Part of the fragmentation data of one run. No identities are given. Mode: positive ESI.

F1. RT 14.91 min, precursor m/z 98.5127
78.0001:183 86.0075:55 87.0051:999 88.0075:42 90.9478:34 95.0120:47 96.0102:675 97.0084:43

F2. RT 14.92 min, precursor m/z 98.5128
77.9995:60 86.0068:77 87.0054:999 88.0052:22 90.9484:42 95.0121:79 96.0103:524

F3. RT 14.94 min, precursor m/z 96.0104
77.0032:39 77.9974:70 82.9996:31 86.0077:170 87.0054:999 88.0090:27 90.9492:88 96.0108:265

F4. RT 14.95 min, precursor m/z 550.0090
115.9609:110 133.9688:91 321.9138:43 350.9709:29 433.9475:34 453.9449:42 454.9273:36 509.0061:43 518.2513:37 518.5001:39 520.0131:42 525.9938:33 526.9923:691 527.4896:265 527.9943:63 537.0047:43 537.5034:113 538.0066:39 538.5017:999 539.0047:232 539.5035:129 545.9565:42

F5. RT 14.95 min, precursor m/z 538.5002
246.9447:164 310.8593:193 320.8372:212 335.1614:222 350.8226:203 399.4348:154 424.1405:164 426.8068:241 440.8200:159 475.9370:164 479.7228:164 486.3038:193 493.1168:183 493.3354:275 496.1430:208 498.4876:657 500.9948:208 502.7774:164 509.9997:999 510.2310:203 510.4985:169 519.0048:415

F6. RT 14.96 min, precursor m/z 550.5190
95.0106:35 113.9649:67 115.9603:150 133.9703:130 166.0299:29 341.9338:28 453.9542:28 464.7246:25 506.0160:28 517.9852:68 525.9928:46 526.9925:850 527.4966:245 527.9950:48 529.4779:29 529.8837:36 536.9947:36 537.5010:63 538.5018:999 539.0051:371 539.4966:95 540.0053:43

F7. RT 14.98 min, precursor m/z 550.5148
113.9654:30 115.9587:83 133.9706:63 202.9611:23 307.8692:21 453.9443:34 454.9361:40 457.7354:21 507.2978:25 517.9993:22 525.9905:39 526.9932:999 527.4958:175 527.9865:25 528.5000:31 537.5017:56 538.5024:625 539.0046:245 539.5004:88

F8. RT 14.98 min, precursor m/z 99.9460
78.0007:118 82.9974:31 87.0053:999 90.9489:91 96.0104:362 99.9489:108

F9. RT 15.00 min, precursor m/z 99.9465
78.0004:147 87.0054:999 88.0061:37 90.9482:83 96.0099:334 97.0107:34 99.9490:149

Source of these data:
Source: Mus musculus
Instrument: maXis
Time: 11 months
Health: NASH, obesity, HCC
Strain: C57Bl/6
Extract: ethanol-water (9:1)
Method: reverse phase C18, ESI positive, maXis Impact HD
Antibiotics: none
Material: feces
Treatment: high-fat diet
Genotype: wild type
Project: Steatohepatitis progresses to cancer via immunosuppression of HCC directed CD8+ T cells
